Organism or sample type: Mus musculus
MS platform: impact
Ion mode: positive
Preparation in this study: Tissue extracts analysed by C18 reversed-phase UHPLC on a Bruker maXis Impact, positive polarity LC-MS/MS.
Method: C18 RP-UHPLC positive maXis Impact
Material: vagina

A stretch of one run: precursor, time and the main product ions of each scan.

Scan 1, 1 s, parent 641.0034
602.022:100 603.025:12 582.012:11 601.963:6

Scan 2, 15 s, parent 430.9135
90.977:100 158.963:92 186.911:56 226.951:53 204.921:30 246.866:28 169.984:20 98.920:14 254.900:12 164.930:11 244.869:10 288.861:9 96.925:9 202.883:8 346.856:8 260.846:8 120.004:8 177.067:7 266.892:7 180.903:7 80.949:6 220.894:5 234.901:5

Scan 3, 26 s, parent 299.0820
136.061:100 166.072:22 152.055:12 123.116:9 102.091:9 137.061:7 119.035:6 128.112:4 97.029:4 167.056:4 153.040:3 167.078:3

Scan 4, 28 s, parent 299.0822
136.061:100 166.071:33 152.056:27 102.092:20 149.046:7 137.064:7 97.028:6 123.115:6 81.072:5

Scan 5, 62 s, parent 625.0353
622.029:100 623.032:17 540.006:10 477.988:4 558.016:3 455.987:2 475.992:2 393.969:2 415.972:1 541.008:1 413.975:1 331.952:1

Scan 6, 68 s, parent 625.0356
622.029:100 623.032:18 540.005:10 477.988:4 558.016:3 475.993:2 393.969:2 455.987:2 415.972:1 413.976:1 541.009:1

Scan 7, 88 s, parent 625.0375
622.029:100 623.032:18 540.005:11 477.988:4 558.016:4 475.993:2 393.969:2 455.987:2 541.009:1 413.976:1 415.972:1 331.952:1

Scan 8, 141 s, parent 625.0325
622.029:100 623.032:18 540.005:10 558.017:4 477.988:4 475.993:2 393.970:2 455.987:2 415.971:1 541.007:1 413.976:1

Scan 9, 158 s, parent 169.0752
169.075:100 84.961:26 115.054:18 102.969:5

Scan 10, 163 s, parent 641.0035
602.023:100 603.025:18 582.015:12 637.966:10 542.001:8 562.012:7 538.016:7 540.007:7 641.000:7 622.021:6 518.006:6 455.988:5

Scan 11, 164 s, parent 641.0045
602.021:100 582.022:13 603.021:12 540.003:8 604.026:7 129.103:7 641.000:7 562.015:6 519.998:6 538.021:5 622.034:5

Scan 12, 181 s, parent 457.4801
455.262:100 129.103:4 84.083:3 70.066:3 130.106:3 239.087:2 257.099:2

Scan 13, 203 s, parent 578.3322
578.331:100 129.102:12 86.097:11 493.282:10 110.072:10 187.141:5 120.080:4 70.066:4 84.076:4 143.117:4 147.112:3 72.081:3

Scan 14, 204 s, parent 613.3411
613.340:100 129.101:8 611.299:7 120.080:7 84.082:6 263.104:5 155.078:5 301.116:4 102.056:4 129.063:4 136.075:4 175.120:4 201.120:3 169.099:3

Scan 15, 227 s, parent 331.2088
331.208:100 329.193:14 255.114:5

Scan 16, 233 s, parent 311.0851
156.079:100 108.046:38 156.013:38 92.051:23 311.085:16 154.063:11 245.106:10 155.070:8 173.061:8 218.026:7 157.081:6 230.083:4 127.052:4 141.055:4 110.062:3 125.060:3 109.049:2 157.017:2 93.057:2 120.057:2 126.068:1 158.010:1 236.036:1 246.109:1 124.052:1

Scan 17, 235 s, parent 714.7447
129.104:100 260.110:53 86.099:45 136.078:43 187.147:38 84.083:31 149.077:29 104.055:28 373.197:21 186.127:20 215.142:20 84.047:18 102.057:18 661.922:17 110.073:17 70.068:17 661.424:16 120.083:16 201.126:16 300.125:15 244.097:13 240.140:12 401.173:12 130.108:12 101.073:12 510.835:12 304.120:11 157.100:10

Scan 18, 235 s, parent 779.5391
129.104:100 260.111:85 187.147:54 86.099:47 136.078:36 373.197:35 149.077:30 84.083:29 215.143:29 725.944:29 104.055:27 726.442:26 661.419:24 102.057:24 201.127:23 300.124:23 186.127:21 84.048:19 120.083:19 401.173:18 661.921:18 243.137:17 214.158:16 726.950:15 243.084:15 244.096:15 110.074:15 157.098:13

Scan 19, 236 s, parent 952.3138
260.108:100 129.103:44 187.146:41 373.194:40 215.141:33 86.098:32 149.076:27 104.054:26 344.185:20 300.122:19 201.125:18 243.136:17 102.056:17 84.082:17 401.170:16 725.937:15 520.265:15 229.120:15 383.159:15 913.915:14 110.073:13 790.488:13 789.990:13 261.110:13 913.711:12 854.515:12 726.434:11 70.067:11

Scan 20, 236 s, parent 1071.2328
260.108:100 373.192:49 129.103:33 187.145:27 1071.231:26 215.140:25 149.075:22 86.098:20 520.266:19 104.054:19 401.171:17 674.893:16 1017.585:16 903.527:16 675.395:14 243.136:14 1017.090:14 300.120:14 731.437:13 1018.081:13 201.123:12 344.185:12 229.121:12 619.334:12 261.109:12 243.080:11 731.945:10 511.325:10

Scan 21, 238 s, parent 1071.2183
260.106:100 373.190:48 149.074:35 129.101:35 187.144:24 674.888:24 215.138:22 104.053:22 520.261:18 344.181:17 1071.220:16 243.133:15 401.166:15 229.117:14 86.097:14 261.108:14 201.123:14 1017.073:14 374.193:13 619.325:12 243.079:12 1018.071:12 1017.570:12 952.557:11 232.110:10 300.117:10 782.459:10 675.391:10

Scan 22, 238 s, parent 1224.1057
260.106:100 373.191:62 1017.574:40 1017.074:34 129.102:26 520.260:24 1018.079:22 953.058:21 903.019:19 104.053:19 619.327:18 215.136:17 953.559:16 187.143:16 903.519:16 731.428:15 952.558:15 261.110:14 781.947:14 300.118:12 243.083:12 492.264:12 262.105:11 374.194:11 201.122:11 344.180:11 731.932:11 1018.577:10

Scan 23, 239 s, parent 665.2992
665.300:100 622.030:11 129.102:4 475.211:3 136.074:2 661.847:2 663.282:2 120.082:2 623.028:2 102.055:2 187.145:2 84.048:2 417.168:1 373.185:1 110.072:1 86.100:1 602.014:1 143.117:1 155.082:1 130.051:1 297.157:1 339.188:1 404.231:1

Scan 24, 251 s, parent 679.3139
679.315:100 129.102:4 120.082:2 86.096:2 677.309:2 102.056:2 156.076:2

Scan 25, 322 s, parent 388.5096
368.884:100 229.115:89 297.495:88

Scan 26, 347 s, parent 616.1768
616.177:100 557.162:32 558.168:14 540.003:10 614.181:6 477.988:5 558.015:5 475.995:4 393.972:3 555.167:3 559.169:3 413.975:2 455.991:2 415.970:2 331.952:2 498.153:2 289.945:1 499.160:1 556.174:1 373.964:1 543.152:1 354.942:1 558.086:1 204.977:1 329.962:1

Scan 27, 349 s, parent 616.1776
616.177:100 557.164:31 558.169:12 540.009:9 614.183:7 558.023:5 477.986:4 475.994:3 393.970:2 455.983:2 559.163:2 555.169:2 413.981:1 331.957:1 415.965:1 498.148:1 556.168:1 494.016:1 349.969:1 519.999:1

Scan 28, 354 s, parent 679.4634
679.460:100 184.073:3

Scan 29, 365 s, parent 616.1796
616.177:100 540.006:70 558.015:34 393.969:29 557.170:28 477.990:27 455.987:17 413.976:16 466.209:16 614.172:15 475.989:14 558.164:13 255.228:12 572.157:12 256.233:10 303.183:10 288.933:9 448.207:9

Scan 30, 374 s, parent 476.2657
255.231:100 476.264:25 256.233:21 102.091:10 423.174:7 352.281:6 257.240:3 405.161:3 406.163:3 387.152:2
